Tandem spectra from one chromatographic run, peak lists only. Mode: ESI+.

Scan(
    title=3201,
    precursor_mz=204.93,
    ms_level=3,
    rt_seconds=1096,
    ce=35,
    msms=[(121.063, 7), (131.141, 12), (145.450, 5), (149.014, 23), (156.887, 7), (159.058, 11), (160.961, 6), (162.908, 42), (169.171, 8), (177.074, 100), (187.004, 51)]
)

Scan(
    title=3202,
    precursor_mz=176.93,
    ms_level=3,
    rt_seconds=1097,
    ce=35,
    msms=[(84.909, 10), (94.848, 4), (120.969, 9), (135.405, 10), (148.875, 62), (158.893, 100), (159.669, 5)]
)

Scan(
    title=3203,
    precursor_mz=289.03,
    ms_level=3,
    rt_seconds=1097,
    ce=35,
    msms=[(106.936, 23), (110.983, 9), (199.063, 22), (204.861, 22), (225.028, 71), (229.256, 22), (241.018, 18), (243.243, 9), (247.180, 26), (253.365, 30), (271.197, 100)]
)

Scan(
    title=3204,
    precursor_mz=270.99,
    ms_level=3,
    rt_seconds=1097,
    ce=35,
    msms=[(126.969, 16), (142.141, 30), (169.215, 20), (170.670, 55), (192.855, 22), (213.120, 24), (214.941, 36), (225.119, 100), (229.196, 22), (235.169, 91), (241.252, 46), (252.914, 58)]
)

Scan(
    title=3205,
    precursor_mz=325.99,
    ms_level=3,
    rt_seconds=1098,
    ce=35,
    msms=[(162.716, 79), (259.776, 90), (289.243, 25), (290.271, 100), (308.023, 13)]
)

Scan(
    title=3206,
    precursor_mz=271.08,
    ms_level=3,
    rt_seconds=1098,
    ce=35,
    msms=[(95.029, 17), (127.033, 13), (187.087, 17), (193.162, 16), (204.949, 15), (207.124, 11), (211.120, 35), (215.096, 11), (225.057, 26), (226.960, 16), (235.032, 12), (243.212, 25), (253.178, 100), (262.131, 22)]
)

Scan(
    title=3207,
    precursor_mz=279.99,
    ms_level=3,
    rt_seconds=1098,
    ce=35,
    msms=[(97.038, 5), (163.028, 4), (169.085, 4), (180.559, 10), (190.046, 12), (199.025, 20), (262.132, 6), (265.079, 9), (270.938, 100), (273.776, 11)]
)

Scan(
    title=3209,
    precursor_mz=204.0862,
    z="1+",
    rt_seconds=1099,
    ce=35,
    msms=[(83.960, 6), (95.968, 13), (113.911, 56), (125.925, 40), (126.869, 9), (138.022, 26), (143.950, 42), (144.977, 17), (149.942, 8), (156.020, 21), (167.999, 100), (185.978, 57), (187.012, 10)]
)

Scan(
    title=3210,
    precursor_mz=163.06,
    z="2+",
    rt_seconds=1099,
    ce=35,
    msms=[(96.921, 7), (102.838, 7), (114.968, 7), (116.953, 90), (126.869, 13), (134.918, 23), (144.825, 100)]
)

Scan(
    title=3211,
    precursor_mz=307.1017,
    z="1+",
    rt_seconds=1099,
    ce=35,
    msms=[(127.011, 5), (144.911, 9), (162.870, 6), (199.115, 6), (228.986, 13), (240.993, 9), (243.139, 9), (247.035, 6), (253.141, 7), (258.945, 5), (260.936, 10), (271.044, 26), (279.099, 5), (289.042, 100)]
)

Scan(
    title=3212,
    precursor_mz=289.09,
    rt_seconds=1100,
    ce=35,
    msms=[(126.990, 17), (144.958, 14), (162.835, 7), (198.988, 10), (208.055, 14), (211.040, 7), (224.954, 8), (228.972, 7), (240.914, 8), (242.979, 11), (253.089, 28), (261.071, 9), (271.118, 100), (279.972, 54)]
)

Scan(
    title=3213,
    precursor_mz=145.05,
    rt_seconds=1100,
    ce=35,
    msms=[(98.921, 16), (126.889, 100)]
)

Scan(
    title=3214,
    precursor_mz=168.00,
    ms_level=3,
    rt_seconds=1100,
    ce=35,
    msms=[(108.054, 5), (109.967, 100), (122.061, 8), (125.996, 90), (126.986, 5), (137.902, 14), (139.991, 8), (149.964, 86)]
)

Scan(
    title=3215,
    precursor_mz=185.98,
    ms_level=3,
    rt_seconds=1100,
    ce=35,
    msms=[(109.956, 6), (126.027, 48), (138.061, 6), (143.956, 7), (150.103, 5), (155.915, 31), (168.041, 100)]
)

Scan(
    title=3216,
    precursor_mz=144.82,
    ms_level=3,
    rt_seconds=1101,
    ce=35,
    msms=[(70.841, 5), (81.054, 11), (84.936, 44), (96.940, 7), (98.865, 46), (109.111, 12), (114.966, 23), (126.920, 100)]
)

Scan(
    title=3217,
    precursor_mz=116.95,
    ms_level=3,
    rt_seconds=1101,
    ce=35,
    msms=[(68.932, 26), (72.967, 7), (98.961, 100)]
)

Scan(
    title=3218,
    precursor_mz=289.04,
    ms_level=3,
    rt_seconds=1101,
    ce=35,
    msms=[(126.867, 14), (145.017, 20), (201.223, 6), (202.920, 5), (222.947, 5), (225.043, 10), (231.051, 8), (240.979, 7), (242.974, 9), (252.988, 5), (259.209, 5), (260.787, 6), (261.619, 8), (271.136, 100)]
)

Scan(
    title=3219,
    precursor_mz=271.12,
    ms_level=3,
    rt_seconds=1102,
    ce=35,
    msms=[(99.203, 7), (138.999, 6), (149.119, 7), (167.195, 9), (181.058, 6), (182.107, 13), (197.080, 10), (212.965, 14), (215.106, 7), (223.149, 6), (227.118, 24), (235.122, 7), (242.918, 10), (253.207, 100)]
)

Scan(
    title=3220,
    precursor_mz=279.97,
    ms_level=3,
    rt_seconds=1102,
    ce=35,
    msms=[(144.886, 5), (198.861, 53), (249.677, 6), (271.125, 100)]
)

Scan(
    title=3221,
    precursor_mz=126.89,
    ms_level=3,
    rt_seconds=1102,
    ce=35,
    msms=[(98.893, 100)]
)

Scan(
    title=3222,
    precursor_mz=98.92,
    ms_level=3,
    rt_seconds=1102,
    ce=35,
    msms=[(70.906, 100), (80.814, 24)]
)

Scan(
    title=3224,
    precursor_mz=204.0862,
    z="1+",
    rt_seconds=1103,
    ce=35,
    msms=[(83.913, 6), (95.975, 10), (113.982, 58), (125.924, 38), (126.923, 9), (137.968, 20), (143.936, 40), (145.044, 13), (149.970, 4), (156.007, 25), (167.939, 100), (185.998, 52), (187.060, 7)]
)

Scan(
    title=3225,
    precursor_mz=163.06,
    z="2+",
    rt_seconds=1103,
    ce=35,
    msms=[(84.956, 5), (96.926, 8), (102.909, 8), (114.931, 6), (116.907, 100), (126.951, 14), (134.860, 24), (144.925, 97)]
)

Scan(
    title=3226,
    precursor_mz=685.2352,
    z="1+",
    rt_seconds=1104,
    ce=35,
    msms=[(365.963, 10), (430.050, 26), (439.361, 6), (486.777, 57), (487.839, 34), (515.116, 100), (595.270, 27), (624.568, 51), (630.875, 9), (648.579, 63), (667.086, 40)]
)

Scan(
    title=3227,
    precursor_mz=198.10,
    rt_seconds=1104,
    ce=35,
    msms=[(162.850, 32), (179.944, 100), (181.010, 10)]
)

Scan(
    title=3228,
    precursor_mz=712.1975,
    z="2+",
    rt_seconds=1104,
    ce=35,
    msms=[(278.948, 9), (343.158, 5), (369.129, 8), (397.055, 7), (486.908, 5), (530.028, 7), (540.480, 33), (541.202, 100), (546.273, 8), (576.894, 13), (612.625, 4), (684.401, 7), (738.085, 5), (739.181, 45)]
)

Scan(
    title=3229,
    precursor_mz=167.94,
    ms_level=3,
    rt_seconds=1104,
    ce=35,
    msms=[(97.935, 6), (110.003, 100), (121.852, 7), (125.945, 61), (126.884, 5), (137.959, 27), (150.043, 40)]
)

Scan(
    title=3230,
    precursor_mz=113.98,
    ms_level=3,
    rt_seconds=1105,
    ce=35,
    msms=[(96.023, 100)]
)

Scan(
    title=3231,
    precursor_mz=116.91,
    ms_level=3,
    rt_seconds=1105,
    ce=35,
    msms=[(68.839, 17), (70.957, 13), (72.864, 19), (98.878, 100)]
)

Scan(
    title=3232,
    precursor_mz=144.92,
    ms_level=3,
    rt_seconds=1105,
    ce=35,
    msms=[(84.915, 25), (98.888, 8), (108.984, 9), (117.058, 9), (126.945, 100)]
)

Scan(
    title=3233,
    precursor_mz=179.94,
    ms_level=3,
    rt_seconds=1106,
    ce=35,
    msms=[(114.223, 5), (144.269, 7), (144.987, 18), (151.913, 4), (162.207, 22), (162.976, 100)]
)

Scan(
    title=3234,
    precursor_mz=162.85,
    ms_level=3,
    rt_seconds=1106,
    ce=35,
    msms=[(145.121, 100), (155.744, 26)]
)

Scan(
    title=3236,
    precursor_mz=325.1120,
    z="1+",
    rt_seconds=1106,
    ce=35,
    msms=[(126.905, 7), (144.935, 11), (162.898, 22), (216.960, 5), (229.052, 5), (240.898, 7), (253.130, 7), (258.895, 22), (268.282, 11), (269.218, 9), (271.050, 27), (288.303, 17), (288.991, 100), (307.132, 27)]
)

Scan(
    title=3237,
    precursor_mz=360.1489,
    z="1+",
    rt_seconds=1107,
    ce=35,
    msms=[(179.983, 6), (288.760, 7), (306.985, 8), (324.305, 19), (325.005, 100), (343.089, 68)]
)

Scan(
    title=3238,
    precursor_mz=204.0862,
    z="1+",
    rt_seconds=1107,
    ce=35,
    msms=[(83.956, 6), (95.998, 17), (97.096, 5), (113.989, 68), (125.934, 51), (127.036, 7), (138.044, 27), (143.969, 35), (145.027, 15), (149.923, 9), (156.002, 29), (167.954, 100), (185.981, 63), (186.970, 10)]
)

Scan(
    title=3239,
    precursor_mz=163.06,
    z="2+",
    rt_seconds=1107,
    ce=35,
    msms=[(96.957, 9), (102.773, 6), (114.925, 8), (116.903, 99), (126.958, 17), (134.944, 23), (144.938, 100)]
)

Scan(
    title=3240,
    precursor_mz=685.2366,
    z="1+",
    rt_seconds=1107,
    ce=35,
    msms=[(306.985, 97), (343.200, 87), (468.342, 100), (504.743, 24), (579.109, 74), (669.167, 84)]
)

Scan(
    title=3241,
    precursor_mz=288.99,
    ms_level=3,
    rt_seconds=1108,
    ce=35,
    msms=[(114.266, 6), (126.929, 5), (144.945, 14), (180.934, 10), (183.144, 11), (198.867, 8), (203.101, 11), (211.254, 11), (228.953, 14), (241.052, 31), (243.024, 8), (253.115, 24), (259.241, 6), (271.104, 100)]
)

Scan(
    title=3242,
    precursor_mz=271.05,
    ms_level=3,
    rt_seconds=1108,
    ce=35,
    msms=[(80.872, 83), (99.000, 50), (153.039, 92), (161.049, 31), (173.144, 58), (181.317, 100), (188.553, 65), (212.600, 95), (241.181, 63), (253.124, 88)]
)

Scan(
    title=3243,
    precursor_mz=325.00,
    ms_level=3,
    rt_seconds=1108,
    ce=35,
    msms=[(163.088, 48), (253.251, 7), (271.156, 19), (288.946, 100), (307.445, 37)]
)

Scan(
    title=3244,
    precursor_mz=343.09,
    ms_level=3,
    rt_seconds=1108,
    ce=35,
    msms=[(129.077, 7), (180.964, 19), (325.070, 100)]
)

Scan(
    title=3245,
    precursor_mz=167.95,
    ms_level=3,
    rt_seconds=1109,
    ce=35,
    msms=[(80.101, 6), (95.768, 11), (107.899, 28), (110.000, 100), (121.991, 21), (126.031, 69), (126.975, 7), (138.137, 12), (141.853, 5), (150.112, 12)]
)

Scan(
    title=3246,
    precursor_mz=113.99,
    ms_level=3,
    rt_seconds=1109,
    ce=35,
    msms=[(95.948, 100)]
)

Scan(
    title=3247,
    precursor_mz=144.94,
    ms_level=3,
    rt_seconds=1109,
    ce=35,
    msms=[(84.973, 60), (98.984, 11), (102.901, 11), (108.952, 17), (114.920, 13), (116.855, 6), (126.923, 100)]
)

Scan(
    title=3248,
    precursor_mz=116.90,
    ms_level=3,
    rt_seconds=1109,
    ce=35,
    msms=[(68.891, 18), (70.684, 18), (73.026, 9), (98.922, 100)]
)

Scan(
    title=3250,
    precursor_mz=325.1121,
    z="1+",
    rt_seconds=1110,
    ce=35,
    msms=[(126.975, 6), (144.941, 10), (162.858, 24), (217.013, 6), (228.959, 7), (241.086, 6), (246.880, 5), (253.027, 9), (258.735, 29), (268.218, 5), (269.226, 13), (270.950, 28), (289.087, 100), (307.068, 30)]
)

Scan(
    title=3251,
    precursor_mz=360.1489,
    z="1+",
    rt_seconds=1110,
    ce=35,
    msms=[(180.005, 4), (276.735, 6), (288.929, 10), (306.754, 7), (324.328, 29), (324.946, 100), (342.217, 15), (342.928, 76)]
)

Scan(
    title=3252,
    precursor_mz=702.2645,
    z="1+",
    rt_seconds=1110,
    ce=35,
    msms=[(293.749, 49), (360.219, 88), (684.143, 100)]
)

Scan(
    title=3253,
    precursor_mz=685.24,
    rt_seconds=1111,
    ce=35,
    msms=[(325.800, 100), (337.419, 11), (483.040, 14), (648.984, 10)]
)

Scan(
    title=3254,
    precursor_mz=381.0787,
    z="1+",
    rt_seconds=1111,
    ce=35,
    msms=[(201.037, 30), (219.035, 16), (252.986, 8), (265.207, 14), (290.355, 100), (291.106, 80), (311.101, 8), (315.182, 7), (321.025, 10), (339.323, 9), (343.947, 20), (358.014, 6), (362.296, 42), (363.177, 17)]
)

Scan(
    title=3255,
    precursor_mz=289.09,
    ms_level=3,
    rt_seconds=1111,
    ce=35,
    msms=[(99.060, 5), (109.039, 13), (136.944, 6), (144.846, 13), (162.970, 13), (195.197, 10), (206.512, 5), (210.942, 28), (225.244, 5), (229.163, 6), (241.193, 9), (252.921, 76), (261.350, 9), (271.057, 100)]
)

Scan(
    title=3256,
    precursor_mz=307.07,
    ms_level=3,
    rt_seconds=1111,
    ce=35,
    msms=[(98.924, 4), (162.977, 26), (177.157, 13), (199.156, 7), (201.148, 8), (219.195, 12), (222.611, 8), (241.071, 8), (243.150, 31), (253.072, 5), (258.872, 8), (260.905, 13), (271.159, 10), (288.941, 100)]
)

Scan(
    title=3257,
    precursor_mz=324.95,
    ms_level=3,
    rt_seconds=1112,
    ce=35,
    msms=[(162.740, 51), (176.113, 4), (216.943, 4), (252.921, 12), (270.401, 4), (271.079, 12), (288.800, 100), (306.965, 14)]
)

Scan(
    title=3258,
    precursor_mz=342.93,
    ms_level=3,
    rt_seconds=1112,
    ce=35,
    msms=[(278.173, 10), (288.969, 11), (312.309, 19), (315.024, 40), (324.990, 100)]
)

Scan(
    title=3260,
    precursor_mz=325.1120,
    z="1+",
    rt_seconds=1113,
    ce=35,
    msms=[(126.895, 6), (134.992, 4), (144.921, 8), (162.930, 16), (240.961, 6), (246.967, 5), (253.033, 7), (258.304, 4), (258.933, 14), (268.137, 25), (269.177, 10), (271.055, 31), (288.871, 100), (306.993, 27)]
)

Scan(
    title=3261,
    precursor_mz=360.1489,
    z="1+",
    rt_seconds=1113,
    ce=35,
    msms=[(162.796, 5), (179.934, 5), (276.826, 5), (288.931, 12), (306.821, 12), (324.374, 30), (325.021, 100), (343.034, 65)]
)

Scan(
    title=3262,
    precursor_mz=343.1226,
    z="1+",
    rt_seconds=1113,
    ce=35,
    msms=[(289.327, 12), (306.826, 9), (324.950, 100), (326.004, 8)]
)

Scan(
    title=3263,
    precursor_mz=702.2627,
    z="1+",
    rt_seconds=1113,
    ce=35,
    msms=[(419.738, 100)]
)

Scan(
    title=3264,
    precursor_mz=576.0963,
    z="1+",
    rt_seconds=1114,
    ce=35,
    msms=[(276.145, 5), (294.171, 16), (324.000, 12), (396.104, 60), (411.261, 5), (413.949, 31), (456.040, 60), (467.856, 6), (486.016, 100), (516.153, 7), (557.933, 59)]
)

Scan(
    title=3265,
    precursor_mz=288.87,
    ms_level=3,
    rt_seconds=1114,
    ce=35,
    msms=[(98.863, 20), (108.903, 10), (126.966, 17), (163.075, 24), (165.121, 22), (187.271, 20), (192.861, 13), (199.013, 13), (203.213, 10), (217.131, 28), (229.091, 8), (253.082, 61), (258.934, 19), (271.103, 100)]
)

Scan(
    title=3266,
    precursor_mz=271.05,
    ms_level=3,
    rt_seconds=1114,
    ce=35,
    msms=[(113.069, 10), (126.547, 5), (127.154, 10), (151.109, 13), (160.826, 6), (177.153, 5), (191.242, 14), (193.035, 5), (211.187, 15), (235.106, 20), (241.060, 100), (242.936, 9), (252.935, 59)]
)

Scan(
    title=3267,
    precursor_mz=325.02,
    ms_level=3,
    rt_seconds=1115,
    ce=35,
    msms=[(144.958, 6), (162.233, 40), (240.851, 11), (270.970, 17), (288.943, 100)]
)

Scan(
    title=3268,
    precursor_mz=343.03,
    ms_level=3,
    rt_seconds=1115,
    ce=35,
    msms=[(324.250, 15), (324.984, 100)]
)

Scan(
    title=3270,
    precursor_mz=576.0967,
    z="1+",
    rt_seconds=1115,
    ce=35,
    msms=[(233.960, 6), (276.096, 5), (294.066, 21), (323.999, 15), (366.017, 5), (395.998, 73), (413.893, 34), (438.051, 8), (456.201, 86), (468.329, 6), (486.190, 100), (516.024, 24), (539.785, 14), (557.948, 58)]
)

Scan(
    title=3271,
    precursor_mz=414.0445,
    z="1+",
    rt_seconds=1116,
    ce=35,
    msms=[(294.078, 23), (324.005, 100), (354.043, 5), (384.135, 4), (395.910, 27)]
)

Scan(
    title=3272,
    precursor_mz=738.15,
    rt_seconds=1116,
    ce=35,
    msms=[(336.257, 10), (378.250, 10), (395.137, 15), (396.150, 100), (397.406, 13), (456.170, 83), (476.372, 48), (497.915, 49), (557.155, 27), (558.291, 60), (575.488, 34), (629.534, 15), (720.360, 14), (728.266, 36)]
)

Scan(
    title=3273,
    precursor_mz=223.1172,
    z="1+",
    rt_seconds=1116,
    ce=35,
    msms=[(158.854, 5), (162.864, 64), (163.926, 4), (169.067, 14), (176.895, 59), (186.923, 20), (195.105, 5), (204.946, 100), (206.027, 4), (207.001, 6)]
)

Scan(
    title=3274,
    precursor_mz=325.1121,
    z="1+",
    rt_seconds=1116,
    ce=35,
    msms=[(162.891, 12), (163.939, 15), (233.092, 8), (236.055, 11), (254.016, 11), (259.248, 20), (259.978, 8), (268.283, 19), (269.249, 57), (270.231, 8), (272.043, 30), (289.355, 36), (290.063, 100), (308.099, 47)]
)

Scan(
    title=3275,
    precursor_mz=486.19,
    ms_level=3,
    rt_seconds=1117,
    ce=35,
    msms=[(233.575, 6), (287.892, 5), (294.242, 4), (306.149, 7), (324.138, 5), (336.985, 8), (348.151, 6), (377.962, 5), (396.312, 12), (397.088, 15), (409.251, 8), (468.097, 100)]
)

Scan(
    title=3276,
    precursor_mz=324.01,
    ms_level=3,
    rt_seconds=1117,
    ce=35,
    msms=[(185.888, 8), (215.941, 5), (227.946, 5), (233.954, 59), (239.940, 16), (251.948, 6), (257.862, 23), (269.942, 21), (288.002, 100), (305.944, 60)]
)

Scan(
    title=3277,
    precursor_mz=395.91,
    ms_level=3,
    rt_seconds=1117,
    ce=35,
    msms=[(233.867, 14), (255.427, 6), (267.913, 20), (294.115, 45), (305.917, 100), (317.910, 16), (329.932, 53), (359.901, 71), (365.918, 98), (378.158, 68), (390.948, 25)]
)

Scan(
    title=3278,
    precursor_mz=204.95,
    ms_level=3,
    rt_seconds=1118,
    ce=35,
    msms=[(119.169, 14), (132.926, 5), (135.034, 13), (148.985, 13), (158.856, 5), (160.952, 19), (162.900, 25), (168.805, 12), (177.069, 100), (187.077, 31)]
)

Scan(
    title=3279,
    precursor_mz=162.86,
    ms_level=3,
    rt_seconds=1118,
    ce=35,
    msms=[(119.842, 100)]
)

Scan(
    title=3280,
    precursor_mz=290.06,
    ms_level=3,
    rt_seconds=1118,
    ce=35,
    msms=[(97.112, 21), (116.487, 36), (123.055, 66), (127.108, 78), (212.136, 49), (242.142, 79), (256.286, 69), (262.222, 62), (272.242, 100)]
)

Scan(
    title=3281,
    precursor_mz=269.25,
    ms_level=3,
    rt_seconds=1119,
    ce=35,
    msms=[(212.171, 27), (213.138, 100), (253.121, 9)]
)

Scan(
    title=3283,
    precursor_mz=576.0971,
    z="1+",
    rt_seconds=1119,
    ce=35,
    msms=[(294.107, 14), (323.969, 10), (377.827, 4), (396.089, 67), (414.071, 38), (456.213, 54), (486.066, 100), (487.148, 6), (509.914, 4), (516.197, 11), (527.866, 5), (557.546, 26), (558.151, 34)]
)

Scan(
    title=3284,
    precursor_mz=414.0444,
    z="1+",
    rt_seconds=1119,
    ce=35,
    msms=[(294.017, 26), (324.083, 100), (353.995, 7), (365.993, 4), (378.091, 5), (396.101, 36)]
)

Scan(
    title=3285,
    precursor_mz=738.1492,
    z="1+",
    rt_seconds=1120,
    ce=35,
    msms=[(276.207, 21), (293.907, 16), (396.109, 50), (438.147, 11), (456.248, 100), (481.563, 9), (486.181, 20), (540.221, 12), (541.336, 12), (557.884, 50), (575.940, 49), (678.295, 19), (679.157, 20), (702.457, 17)]
)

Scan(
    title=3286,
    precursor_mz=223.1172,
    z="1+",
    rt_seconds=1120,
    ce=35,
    msms=[(162.906, 41), (176.967, 29), (186.912, 25), (204.916, 100), (207.185, 4)]
)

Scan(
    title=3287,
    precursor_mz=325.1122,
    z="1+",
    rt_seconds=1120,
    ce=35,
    msms=[(162.889, 9), (163.841, 11), (230.089, 17), (242.029, 11), (259.727, 15), (268.277, 18), (269.278, 93), (270.233, 10), (272.071, 15), (273.167, 11), (289.317, 20), (290.005, 100), (308.112, 47), (317.279, 18)]
)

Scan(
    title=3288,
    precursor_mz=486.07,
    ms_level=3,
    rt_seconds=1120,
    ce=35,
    msms=[(276.290, 4), (305.948, 15), (306.644, 5), (324.387, 5), (348.228, 12), (349.056, 9), (377.790, 8), (396.623, 11), (398.176, 15), (468.156, 100)]
)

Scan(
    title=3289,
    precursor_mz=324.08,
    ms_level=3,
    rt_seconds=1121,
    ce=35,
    msms=[(197.929, 6), (227.877, 34), (234.011, 74), (239.871, 29), (251.900, 17), (257.889, 30), (287.963, 100), (305.901, 44)]
)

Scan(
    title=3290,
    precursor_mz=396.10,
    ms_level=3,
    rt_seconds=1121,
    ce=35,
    msms=[(162.137, 42), (234.231, 20), (267.280, 31), (318.224, 29), (365.842, 49), (378.056, 100)]
)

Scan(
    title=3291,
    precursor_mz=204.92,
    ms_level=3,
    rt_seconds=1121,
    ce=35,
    msms=[(81.158, 7), (149.035, 9), (159.151, 9), (162.998, 7), (177.059, 100), (187.069, 34)]
)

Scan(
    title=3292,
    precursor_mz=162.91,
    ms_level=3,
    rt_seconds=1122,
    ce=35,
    msms=[(90.962, 82), (135.165, 100), (144.947, 86)]
)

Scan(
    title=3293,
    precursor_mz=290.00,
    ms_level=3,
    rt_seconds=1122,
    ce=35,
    msms=[(214.061, 16), (244.139, 100), (271.622, 76), (272.366, 35)]
)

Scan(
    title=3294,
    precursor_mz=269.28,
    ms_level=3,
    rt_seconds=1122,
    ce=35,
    msms=[(212.074, 19), (213.130, 100), (214.263, 19), (226.118, 5)]
)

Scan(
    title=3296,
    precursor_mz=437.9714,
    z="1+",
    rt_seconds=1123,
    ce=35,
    msms=[(393.999, 100)]
)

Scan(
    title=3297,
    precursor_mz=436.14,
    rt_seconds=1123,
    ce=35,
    msms=[(208.032, 5), (225.962, 39), (238.117, 27), (256.155, 14), (274.143, 100), (387.218, 6), (392.084, 45), (400.255, 4), (403.367, 32), (404.113, 11), (418.314, 14), (423.495, 6), (426.451, 7), (427.499, 4)]
)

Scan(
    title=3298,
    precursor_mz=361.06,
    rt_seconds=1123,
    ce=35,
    msms=[(169.002, 100), (324.228, 12), (324.992, 14), (342.357, 30), (343.161, 35), (354.260, 5)]
)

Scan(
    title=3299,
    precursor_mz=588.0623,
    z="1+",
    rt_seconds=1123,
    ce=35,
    msms=[(341.124, 47), (371.113, 10), (381.922, 16), (425.207, 14), (426.107, 29), (491.284, 12), (534.140, 18), (544.134, 100), (551.278, 57), (567.065, 20), (569.228, 74), (570.295, 35), (574.040, 18), (578.440, 21)]
)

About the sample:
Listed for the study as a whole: food metagenome, blank sample
Mass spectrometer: LTQ-FT (Thermo Fisher Scientific)
Sample: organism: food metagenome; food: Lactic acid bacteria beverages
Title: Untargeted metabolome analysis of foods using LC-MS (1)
